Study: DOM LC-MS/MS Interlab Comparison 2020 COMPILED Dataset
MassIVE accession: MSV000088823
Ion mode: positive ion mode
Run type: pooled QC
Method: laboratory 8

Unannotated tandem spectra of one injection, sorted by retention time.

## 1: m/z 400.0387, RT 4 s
strong (>30%): 217.1403
medium (5-30%): 287.9630 225.9623 243.9732 269.9525 125.0060 50.9266 255.7164 194.2037

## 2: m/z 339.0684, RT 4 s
strong (>30%): 316.0526 84.9603
medium (5-30%): 288.0576 334.0634 298.0420 102.9708 306.0683 339.0686
weak (<5%): 270.0458 315.8841 120.9812

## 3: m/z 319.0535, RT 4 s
strong (>30%): 231.9951 250.0056 255.0113
medium (5-30%): 273.0219 213.9849 173.8965 296.0703
weak (<5%): 57.0707 237.0010

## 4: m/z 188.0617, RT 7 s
strong (>30%): 57.0707 165.0458 174.0511 137.0145
medium (5-30%): 123.9455 146.0198 182.9527 163.9403 164.9408 105.9351 55.9352 181.9508 146.9612 90.9482 124.9459 128.0707 156.0406 128.9509 120.9755
weak (<5%): 56.9356 111.0444 136.9532 170.0811 84.0450 147.9635 119.9754 136.9458 126.0547

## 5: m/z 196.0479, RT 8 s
strong (>30%): 113.9640 131.9744 57.0707
medium (5-30%): 172.9774 149.9615 72.9377 125.9644 119.9512 190.9880 177.9671 131.9512 154.9901 145.0007 90.9482 173.0321 167.9721 126.9722 143.9753
weak (<5%): 164.0706 154.9667 108.9586 102.9486 172.9524 139.0698 141.0003 151.9796 101.9408 140.9515

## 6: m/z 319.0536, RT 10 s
strong (>30%): 231.9951 216.1016 250.0058 255.0115
medium (5-30%): 273.0216 296.0703 240.0080 200.8957 284.9790
weak (<5%): 137.0030 131.8397 95.9190

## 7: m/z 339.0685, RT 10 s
strong (>30%): 316.0523 84.9603
medium (5-30%): 288.0573 334.0620 298.0412 102.9707 306.0685
weak (<5%): 334.0436 270.0474 71.8777 130.1291 180.8020 120.9807

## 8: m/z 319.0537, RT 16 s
strong (>30%): 231.9951 250.0056 255.0115
medium (5-30%): 219.2347 219.2485 273.0221 213.9844
weak (<5%): 138.9776 158.0603 95.0493 57.0707 82.0553

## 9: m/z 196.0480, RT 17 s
strong (>30%): 113.9640 131.9744 57.0706
medium (5-30%): 172.9775 149.9615 125.9643 72.9379 90.9482 145.0008 177.9673 173.0323 154.9902 139.0696 140.9512 119.9512 131.9510
weak (<5%): 126.9721 167.9723 143.9746 118.9437 51.9407 144.9825 190.9881 102.9485 83.9303 164.0704

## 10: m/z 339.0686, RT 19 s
strong (>30%): 316.0527 84.9603
medium (5-30%): 334.0632 288.0577 298.0421 102.9708 306.0681 120.9812 339.0696
weak (<5%): 270.0485 315.8851 145.0012 133.9385 111.0762 212.1102 234.1608

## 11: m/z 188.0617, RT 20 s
strong (>30%): 57.0707 165.0459 174.0511
medium (5-30%): 137.0145 146.0197 123.9454 182.9529 163.9401 164.9422 55.9351 181.9510 105.9351 156.0405 146.9617 124.9462 128.9512 56.9357 128.0707 147.9624 90.9484
weak (<5%): 106.9357 119.9756 135.9456 136.9533 126.0553 120.9755 84.0449 125.9615

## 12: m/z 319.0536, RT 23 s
strong (>30%): 231.9950 250.0057 255.0110
medium (5-30%): 273.0222 296.0718 213.9846 169.0297 67.0263 91.0987 87.9190 107.0588 126.0725 89.9708

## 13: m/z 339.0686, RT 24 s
strong (>30%): 316.0529 84.9603 220.0368 288.0573
medium (5-30%): 334.0631 102.9706 298.0422 306.0679 339.0690 120.9811 315.8876
weak (<5%): 210.2685 128.1176 126.9631

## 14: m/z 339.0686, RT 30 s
strong (>30%): 316.0527 84.9603
medium (5-30%): 288.0581 334.0634 221.0007 298.0421 102.9706 220.9871 306.0687 270.0472 315.8854
weak (<5%): 173.0969 339.0695 53.9180 201.1994 116.9201

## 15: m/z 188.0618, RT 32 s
strong (>30%): 57.0707 165.0459 174.0511
medium (5-30%): 137.0146 146.0200 55.9352 123.9457 163.9404 182.9530 164.9419 181.9507 124.9462 105.9351 56.9356 90.9482 146.9614 128.0708 129.9513 153.0908 113.9639 153.9558
weak (<5%): 164.9486 119.9754 128.9510 84.0449 170.0813 147.9632 156.0403

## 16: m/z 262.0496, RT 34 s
strong (>30%): 239.0336 216.0176 257.0439 234.0282
medium (5-30%): 220.9063 221.0982 84.9603 238.9459 221.1121
weak (<5%): 262.0499

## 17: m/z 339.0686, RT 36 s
strong (>30%): 316.0526 84.9603
medium (5-30%): 334.0633 288.0579 298.0424 306.0682 102.9707
weak (<5%): 339.0685 315.8845 136.1228 332.8420 68.9318 143.0239 57.0733 54.9131

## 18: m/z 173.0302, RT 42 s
strong (>30%): 150.0143 122.0195
medium (5-30%): 149.9405 132.0038 148.9771 149.9784 131.9299 99.0037 125.9611
weak (<5%): 113.9641 130.9666 90.9038 173.0303

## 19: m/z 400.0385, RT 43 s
strong (>30%): 216.1094
medium (5-30%): 216.0965 243.9718 287.9627 225.9615 101.9030 96.9392 220.0946 120.0461 54.9144
weak (<5%): 55.0165

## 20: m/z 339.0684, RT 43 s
strong (>30%): 316.0526 84.9603
medium (5-30%): 288.0572 298.0420 334.0626 102.9706 120.9809
weak (<5%): 339.0678 295.9727 105.1064 134.0771 212.2547 115.0622 56.9653

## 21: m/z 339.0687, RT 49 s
strong (>30%): 316.0527 84.9603
medium (5-30%): 288.0578 298.0417 334.0636 306.0683 102.9707 315.8869 339.0690
weak (<5%): 128.8959 200.8945 161.2030 91.8669 59.0409 65.0746

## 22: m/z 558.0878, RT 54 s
strong (>30%): 396.0349 203.9717 275.9927
medium (5-30%): 233.9819 277.0006 173.9612 215.9717 337.0212 336.0138 428.0251 185.9610 186.9689 199.9767 220.7990 320.0185 216.9796
weak (<5%): 307.0113 174.9688 234.9897 197.9613 220.8345 220.8248

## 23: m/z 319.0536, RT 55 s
strong (>30%): 231.9952 250.0059 255.0112
medium (5-30%): 273.0216 219.9123 213.9848 219.8988
weak (<5%): 296.0714

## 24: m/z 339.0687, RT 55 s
strong (>30%): 316.0526 84.9603
medium (5-30%): 288.0577 298.0418 334.0631 102.9706 306.0685 315.8857 339.0686 120.9812
weak (<5%): 270.0479

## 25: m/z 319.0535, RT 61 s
strong (>30%): 231.9952 250.0058 255.0111
medium (5-30%): 216.1034 273.0219 213.9849
weak (<5%): 278.0276 216.1161

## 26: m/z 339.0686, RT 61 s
strong (>30%): 316.0527 84.9603
medium (5-30%): 288.0574 334.0632 298.0417 218.9235 102.9708 306.0683 339.0681 120.9811
weak (<5%): 315.8855

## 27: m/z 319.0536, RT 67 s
strong (>30%): 231.9952 250.0058 216.1095 255.0112
medium (5-30%): 273.0219 296.0709 240.0086 213.9852 57.0707
weak (<5%): 301.7028 231.0488

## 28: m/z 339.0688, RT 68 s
strong (>30%): 316.0527 84.9603
medium (5-30%): 288.0575 298.0421 334.0627 102.9708 306.0680 315.8860
weak (<5%): 270.0476 120.9813 339.0699

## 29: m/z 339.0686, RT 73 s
strong (>30%): 316.0528 84.9604
medium (5-30%): 288.0570 334.0624 298.0419 102.9708 306.0690
weak (<5%): 339.0696 120.9814 301.6862 219.2714

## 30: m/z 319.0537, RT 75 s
strong (>30%): 231.9953 250.0055 221.2448 255.0110
medium (5-30%): 273.0216 296.0720 57.0707 213.9858 50.0352 138.8175 136.1801 118.0618
weak (<5%): 54.9277 293.7516 129.1489 56.0675
